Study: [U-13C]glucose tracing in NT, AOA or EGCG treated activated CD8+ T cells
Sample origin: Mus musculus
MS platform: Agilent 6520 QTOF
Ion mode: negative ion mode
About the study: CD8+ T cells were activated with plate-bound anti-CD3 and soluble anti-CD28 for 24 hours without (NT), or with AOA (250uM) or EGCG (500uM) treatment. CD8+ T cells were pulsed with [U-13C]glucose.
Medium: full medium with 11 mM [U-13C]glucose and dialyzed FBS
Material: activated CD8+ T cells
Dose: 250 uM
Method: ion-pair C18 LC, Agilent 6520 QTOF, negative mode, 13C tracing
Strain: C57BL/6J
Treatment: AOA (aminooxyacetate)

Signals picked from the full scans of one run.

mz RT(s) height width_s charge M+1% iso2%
341.006 238 2.3e3 12 - - -
499.012 238 1.8e3 15 - - -
379.006 238 1.6e3 1 - - -
465.015 238 1.4e3 7 1 29 -
521.018 238 1.3e3 11 - - -
503.017 238 1.3e3 6 - - -
275.001 238 1.2e3 2 - - -
445.016 238 1.8e3 7 - - -
248.068 238 1.8e3 2 - - -
163.001 238 1.7e3 5 - - -
451.013 238 1.5e3 5 - - -
411.011 238 1.5e3 10 - - -
202.998 239 3.6e3 9 - - -
269.002 239 1.8e3 5 - - -
331.008 239 1.7e3 8 - - -
315.007 239 1.5e3 5 - - -
231.002 239 1.3e3 6 - - -
475.013 239 1.2e3 1 - - -
345.007 239 1.8e3 7 - - -
391.008 239 1.8e3 9 - - -
289.009 239 1.6e3 9 - - -
117.006 239 1.6e3 3 - - -
491.017 239 1.6e3 7 - - -
433.018 239 1.5e3 3 - - -
555.019 239 1.2e3 8 - - -
303.000 239 1.8e3 4 - - -
213.010 239 1.8e3 4 - - -
401.013 239 1.7e3 6 - - -
281.096 239 1.5e3 6 - - -
587.019 239 1.2e3 3 1 34 -
175.024 239 2.8e3 9 - - -
139.005 239 2.4e3 12 - - -
277.001 239 1.9e3 8 - - -
177.003 239 1.8e3 1 - - -
395.006 239 1.6e3 2 - - -
251.003 239 1.6e3 2 - - -
415.019 240 1.4e3 4 - - -
329.007 240 1.3e3 7 - - -
441.018 240 1.2e3 5 - - -
285.125 240 2.6e3 2 - - -
561.024 240 1.2e3 3 - - -
461.015 240 1.2e3 6 - - -
375.011 240 1.2e3 1 - - -
553.021 240 1.2e3 8 - - -
333.009 240 1.7e3 8 - - -
537.019 240 1.3e3 6 - - -
395.014 240 1.7e3 4 1 38 -
190.063 240 1.5e3 7 - - -
325.007 240 1.4e3 4 - - -
477.019 240 1.4e3 2 1 48 -
475.013 240 1.3e3 2 - - -
162.065 241 1.7e3 13 - - -
249.153 241 1.7e3 2 - - -
415.013 241 1.5e3 8 - - -
160.060 241 3.1e3 14 - - -
581.008 241 1.5e3 7 1 33 -
132.867 241 1.4e3 21 - - -
249.150 241 1.2e3 3 - - -
369.012 241 1.5e3 3 - - -
407.012 241 1.5e3 10 1 34 -
297.006 241 1.3e3 6 - - -
191.068 241 1.2e3 3 - - -
269.005 242 1.7e3 3 - - -
309.003 242 1.7e3 4 - - -
383.012 242 1.5e3 4 - - -
321.001 242 1.4e3 2 - - -
283.008 242 1.4e3 9 - - -
289.008 242 1.3e3 1 - - -
379.011 242 1.3e3 5 - - -
441.011 242 1.2e3 3 1 37 -
275.003 242 1.2e3 3 - - -
445.013 242 1.7e3 5 - - -
509.018 242 1.5e3 10 1 34 -
140.984 242 1.3e3 6 - - -
161.046 242 1.9e3 7 - - -
303.005 242 1.6e3 3 - - -
445.021 242 1.6e3 2 - - -
134.865 242 1.5e3 6 - - -
188.056 242 1.4e3 9 - - -
225.005 242 1.3e3 2 - - -
251.007 242 1.3e3 1 - - -
267.090 242 1.8e3 1 - - -
375.006 242 1.6e3 3 - - -
429.015 242 1.4e3 5 - - -
177.000 242 1.3e3 2 - - -
245.985 242 1.6e3 1 - - -
263.003 242 1.2e3 5 - - -
395.008 243 1.5e3 6 - - -
245.896 243 1.4e3 7 - - -
385.006 243 1.4e3 8 - - -
683.018 243 1.3e3 15 - - -
451.022 243 1.4e3 5 - - -
421.010 243 1.3e3 6 - - -
295.003 243 1.6e3 6 - - -
415.019 243 1.4e3 5 - - -
435.006 243 1.4e3 6 - - -
465.023 243 1.3e3 1 - - -
105.019 243 2.2e3 9 - - -
302.999 243 2.0e3 4 - - -
241.008 243 1.6e3 5 - - -
